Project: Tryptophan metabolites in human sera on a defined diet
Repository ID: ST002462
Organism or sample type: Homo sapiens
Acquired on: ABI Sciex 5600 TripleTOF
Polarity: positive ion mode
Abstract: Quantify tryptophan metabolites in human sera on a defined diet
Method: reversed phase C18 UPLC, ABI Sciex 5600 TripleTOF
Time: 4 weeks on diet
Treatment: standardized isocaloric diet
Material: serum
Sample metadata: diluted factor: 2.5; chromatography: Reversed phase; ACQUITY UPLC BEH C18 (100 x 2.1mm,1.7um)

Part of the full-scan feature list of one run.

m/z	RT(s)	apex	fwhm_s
305.279	941	5.6e2	16
209.212	941	4.9e2	12
153.142	941	4.6e2	14
441.349	941	4.1e2	60
177.182	941	4.1e2	16
163.164	941	4.0e2	12
214.208	941	3.8e2	12
139.124	941	3.7e2	14
149.147	941	3.4e2	16
191.199	941	3.3e2	12
129.102	941	3.3e2	14
199.226	941	3.3e2	14
324.327	941	3.1e2	16
113.142	941	2.9e2	16
135.129	941	2.8e2	21
223.230	941	2.7e2	11
282.402	941	2.6e2	12
151.163	941	2.4e2	16
141.177	941	2.3e2	21
125.107	941	2.3e2	18
127.160	941	2.3e2	14
331.301	941	2.2e2	9
99.125	941	2.1e2	11
155.195	941	2.0e2	14
445.422	941	1.8e2	23
264.447	941	1.7e2	14
137.145	941	1.6e2	23
115.085	941	1.6e2	16
85.108	941	1.6e2	12
123.127	941	1.5e2	21
447.438	941	1.5e2	28
205.216	941	1.4e2	14
257.202	941	1.4e2	32
350.242	941	1.2e2	30
355.327	941	1.1e2	41
375.333	941	9.9e1	25
475.405	941	7.8e1	23
234.116	941	6.7e1	53
299.173	943	1.6e2	9
223.268	943	1.4e2	14
389.315	943	1.3e2	37
255.225	943	7.6e1	28
487.356	945	2.8e2	48
415.405	945	1.4e2	16
431.403	945	1.1e2	16
441.297	945	8.2e1	21
454.331	945	8.1e1	16
322.254	945	7.6e1	14
198.206	948	3.1e2	9
493.172	950	6.2e2	11
409.344	950	5.6e2	9
429.424	950	5.5e2	78
367.377	950	4.3e2	18
364.351	950	4.2e2	9
291.300	950	4.0e2	14
305.192	950	3.9e2	18
433.419	950	3.8e2	14
337.274	950	3.6e2	9
417.421	950	3.5e2	14
415.319	950	3.5e2	44
297.274	950	3.3e2	11
459.304	950	2.9e2	16
466.230	950	2.6e2	9
313.179	950	2.6e2	32
311.292	950	2.6e2	11
451.424	950	2.6e2	16
463.396	950	2.4e2	23
351.288	950	2.3e2	9
237.246	950	2.1e2	9
448.400	950	2.1e2	16
286.314	950	2.0e2	21
489.382	950	2.0e2	16
475.358	950	2.0e2	7
330.284	950	1.9e2	14
341.134	950	1.8e2	87
270.310	950	1.5e2	14
255.260	950	1.5e2	21
313.309	950	1.5e2	30
307.296	950	1.4e2	21
278.245	950	1.4e2	12
283.205	950	1.3e2	32
345.319	950	1.3e2	16
211.130	950	1.2e2	18
477.373	950	1.2e2	41
436.829	950	9.7e1	51
273.198	950	9.5e1	32
415.204	950	8.8e1	11
219.233	950	7.5e1	23
467.354	952	5.4e2	9
427.355	952	5.4e2	14
341.308	952	4.9e2	9
124.098	952	4.5e2	97
342.317	952	2.7e2	30
465.407	952	1.9e2	25
403.321	952	1.4e2	41
424.319	955	2.1e2	11
355.149	955	1.1e2	28
430.377	955	1.1e2	16
437.400	955	8.1e1	32
359.338	955	7.8e1	14
280.194	955	6.7e1	14
409.430	957	4.3e2	14
488.371	957	2.9e2	7
171.119	957	7.5e1	18
343.327	959	7.3e2	39
198.206	959	6.1e2	9
415.324	959	5.1e2	11
184.188	959	4.8e2	9
156.154	959	4.5e2	9
165.180	959	4.4e2	11
224.225	959	4.3e2	9
479.393	959	4.2e2	9
170.171	959	4.0e2	9
489.415	959	4.0e2	57
335.164	959	3.8e2	37
210.207	959	3.8e2	9
393.342	959	3.6e2	53
196.189	959	3.3e2	16
142.136	959	3.3e2	9
179.198	959	3.3e2	12
247.266	959	3.3e2	9
256.254	959	2.7e2	18
449.415	959	2.7e2	30
384.873	959	2.6e2	21
128.119	959	2.5e2	16
402.824	959	2.4e2	16
397.380	959	2.2e2	16
361.209	959	2.1e2	9
168.155	959	2.0e2	14
367.343	959	2.0e2	12
487.398	959	2.0e2	21
424.831	959	1.9e2	9
423.311	959	1.9e2	30
189.183	959	1.9e2	12
220.135	959	1.8e2	41
161.148	959	1.7e2	21
301.179	959	1.7e2	25
262.283	959	1.6e2	9
212.223	959	1.6e2	28
371.268	959	1.4e2	12
182.173	959	1.4e2	32
364.854	959	1.4e2	34
185.134	959	1.3e2	28
376.327	959	1.3e2	11
203.201	959	1.3e2	9
398.388	959	1.2e2	18
371.212	959	1.1e2	11
342.821	959	1.1e2	60
235.230	959	1.1e2	21
315.292	959	1.1e2	16
151.127	959	9.6e1	18
207.196	959	9.4e1	32
253.244	959	8.9e1	34
215.148	959	8.7e1	55
412.826	959	6.5e1	21
279.411	961	5.8e2	14
238.242	961	1.4e2	12
54.035	961	1.1e2	60
229.168	961	1.1e2	28
293.245	961	9.2e1	16
160.125	961	8.7e1	18
169.104	961	6.5e1	28
84.050	961	4.9e1	18
485.377	964	1.4e2	30
178.177	964	6.9e1	14
463.391	964	6.0e1	21
341.345	966	7.0e2	18
359.358	966	5.2e2	16
130.062	966	1.4e2	207
293.316	966	1.2e2	18
393.255	966	9.8e1	30
371.404	966	8.8e1	14
194.138	966	8.7e1	46
279.123	966	6.6e1	25
467.358	968	1.9e2	9
436.393	968	1.6e2	39
493.367	968	1.2e2	18
363.329	968	1.0e2	16
295.262	968	9.6e1	39
240.223	971	3.3e2	7
223.193	971	1.4e2	18
297.279	971	1.3e2	32
412.822	971	1.0e2	25
100.965	971	9.9e1	71
99.977	971	9.2e1	60
239.116	971	9.1e1	85
450.421	971	8.2e1	30
420.368	973	1.1e2	23
442.357	973	9.4e1	21
352.362	975	6.6e2	9
211.192	975	6.6e2	9
198.206	975	6.5e2	9
266.202	975	5.7e2	14
193.178	975	5.1e2	14
374.348	975	4.2e2	9
403.404	975	3.5e2	16
175.164	975	2.7e2	9
98.969	975	2.3e2	48
171.117	975	9.0e1	39
479.390	978	2.2e2	32
371.147	978	1.3e2	25
339.221	978	1.1e2	21
432.402	978	9.8e1	18
373.317	978	8.8e1	16
371.209	978	8.8e1	37
363.209	978	7.6e1	18
325.198	978	7.2e1	16
167.159	978	7.2e1	25
242.310	978	5.5e1	18
214.203	980	4.5e2	9
150.142	980	2.0e2	80
136.125	980	1.8e2	92
364.301	980	1.1e2	37
313.185	980	1.0e2	25
305.281	980	9.7e1	30
164.160	980	9.0e1	41
199.191	980	7.9e1	48
235.195	980	7.2e1	18
187.079	980	6.7e1	32
115.974	980	6.3e1	46
153.105	980	5.2e1	25
217.128	984	2.5e2	87
423.821	984	2.2e2	80
333.315	984	2.0e2	18
299.293	984	1.9e2	30
431.332	984	1.9e2	11
185.172	984	1.2e2	14
171.156	984	9.6e1	30
143.972	984	9.3e1	69
188.073	984	9.0e1	90
213.209	984	8.7e1	25
380.255	984	7.7e1	14
220.204	984	7.6e1	14
103.964	984	6.7e1	32
157.138	984	6.0e1	18
370.856	987	6.5e2	67
337.318	987	6.1e2	21
475.444	987	5.8e2	12
377.312	987	4.0e2	7
247.270	987	3.4e2	21
409.318	987	2.2e2	18
256.258	987	1.8e2	14
219.198	987	1.6e2	85
416.338	987	1.4e2	16
398.390	987	1.4e2	16
337.207	987	1.3e2	30
282.309	987	1.1e2	25
488.545	987	1.0e2	28
397.378	987	9.8e1	21
419.401	987	6.8e1	23
379.866	987	6.6e1	32
403.402	989	7.8e2	9
170.171	989	7.6e2	7
147.131	989	7.1e2	9
268.294	989	6.4e2	11
153.143	989	5.4e2	9
121.112	989	3.9e2	9
95.093	989	3.2e2	9
81.076	989	3.2e2	9
387.300	989	3.0e2	21
91.062	989	2.6e2	9
137.145	989	2.2e2	9
322.313	989	2.1e2	23
324.328	989	1.8e2	9
97.073	989	1.4e2	16
123.110	989	1.4e2	71
359.343	989	1.3e2	16
119.096	989	1.2e2	23
344.330	989	9.8e1	21
111.090	989	7.9e1	41
178.140	989	7.8e1	21
94.073	989	7.7e1	87
270.310	989	6.7e1	18
115.104	989	6.6e1	28
143.120	989	4.9e1	18
435.326	991	3.0e2	16
296.294	991	1.6e2	18
273.198	991	9.2e1	69
281.279	994	5.8e2	25
399.313	994	4.1e2	37
379.361	994	1.4e2	55
459.339	994	9.9e1	14
407.323	994	9.7e1	21
398.337	994	6.9e1	25
221.199	996	6.9e2	9
250.206	996	6.8e2	9
211.191	996	4.3e2	11
396.304	996	1.6e2	23
371.401	996	1.4e2	25
311.183	996	1.1e2	32
309.165	996	8.6e1	16
284.328	996	6.6e1	16
209.175	998	5.3e2	9
266.203	998	4.4e2	9
243.238	998	3.7e2	14
109.110	998	2.8e2	9
123.128	998	2.6e2	9
321.316	998	2.6e2	21
311.293	998	2.1e2	18
301.249	998	1.9e2	11
371.271	998	1.9e2	11
137.146	998	1.9e2	14
360.366	998	1.6e2	18
179.161	998	1.5e2	16
169.139	998	1.4e2	18
351.292	998	1.3e2	23
295.262	998	1.3e2	16
151.162	998	1.2e2	14
97.109	998	7.8e1	18
384.822	998	7.2e1	21
331.249	998	7.1e1	18
111.127	998	6.8e1	41
364.852	998	6.5e1	18
167.124	998	5.9e1	18
179.123	998	4.6e1	18
399.357	1001	7.8e2	16
257.204	1001	6.6e2	9
469.447	1001	6.1e2	14
499.389	1001	5.9e2	7
491.430	1001	5.6e2	11
352.259	1001	5.0e2	11
405.421	1001	4.4e2	21
427.296	1001	4.0e2	9
449.415	1001	2.6e2	16
375.336	1001	2.4e2	9
417.360	1001	2.2e2	11
354.258	1001	2.1e2	14
283.207	1001	1.8e2	21
467.430	1001	1.8e2	25
490.420	1001	1.8e2	28
367.347	1001	1.3e2	41
262.282	1001	1.2e2	11
378.376	1001	1.0e2	16
422.409	1001	8.7e1	12
255.260	1001	8.4e1	11
461.388	1001	8.2e1	16
405.877	1001	7.5e1	23
214.203	1003	7.1e2	7
67.033	1003	5.7e2	71
365.345	1003	3.1e2	21
264.299	1003	2.9e2	18
337.313	1003	2.1e2	18
197.174	1003	2.0e2	14
409.431	1003	1.6e2	21
377.369	1003	1.4e2	12
195.159	1003	1.2e2	14
84.966	1003	8.1e1	87
327.117	1003	7.7e1	30
149.108	1003	7.6e1	23
90.514	1003	7.5e1	94
236.263	1005	7.6e2	12
371.361	1005	7.3e2	69
350.336	1005	6.9e2	16
482.464	1005	6.8e2	14
357.293	1005	6.2e2	14
321.353	1005	4.4e2	14
399.818	1005	3.8e2	14
236.191	1005	3.1e2	16
342.320	1005	3.0e2	53
393.307	1005	2.9e2	12
366.280	1005	2.8e2	23
349.225	1005	2.2e2	41
275.196	1005	2.0e2	18
406.317	1005	1.9e2	7
367.278	1005	1.9e2	9
396.374	1005	1.8e2	32
239.264	1005	1.5e2	28
390.820	1005	1.4e2	18
241.279	1005	1.4e2	51
301.175	1005	1.3e2	32
199.116	1005	1.3e2	37
394.398	1005	1.2e2	14
363.332	1005	1.0e2	23
407.801	1005	9.6e1	34
178.178	1005	9.0e1	12
228.257	1005	8.7e1	12
386.361	1007	7.1e1	28
340.254	1010	2.2e2	11
394.347	1010	1.7e2	39
357.190	1010	1.5e2	23
344.309	1010	1.3e2	16
451.436	1010	1.1e2	25
170.171	1012	3.0e2	7
306.310	1012	2.6e2	7
359.337	1012	1.3e2	25
198.169	1014	4.6e2	9
165.143	1014	4.1e2	7
135.128	1014	3.8e2	9
153.143	1014	3.2e2	11
199.153	1014	3.1e2	11
229.241	1017	6.6e2	7
343.303	1017	3.4e2	14
481.312	1017	3.0e2	14
369.230	1017	1.9e2	21
463.391	1017	8.4e1	30
225.209	1017	8.3e1	46
355.212	1017	7.9e1	18
489.415	1019	2.1e2	34
207.197	1019	1.4e2	21
396.373	1019	1.2e2	21
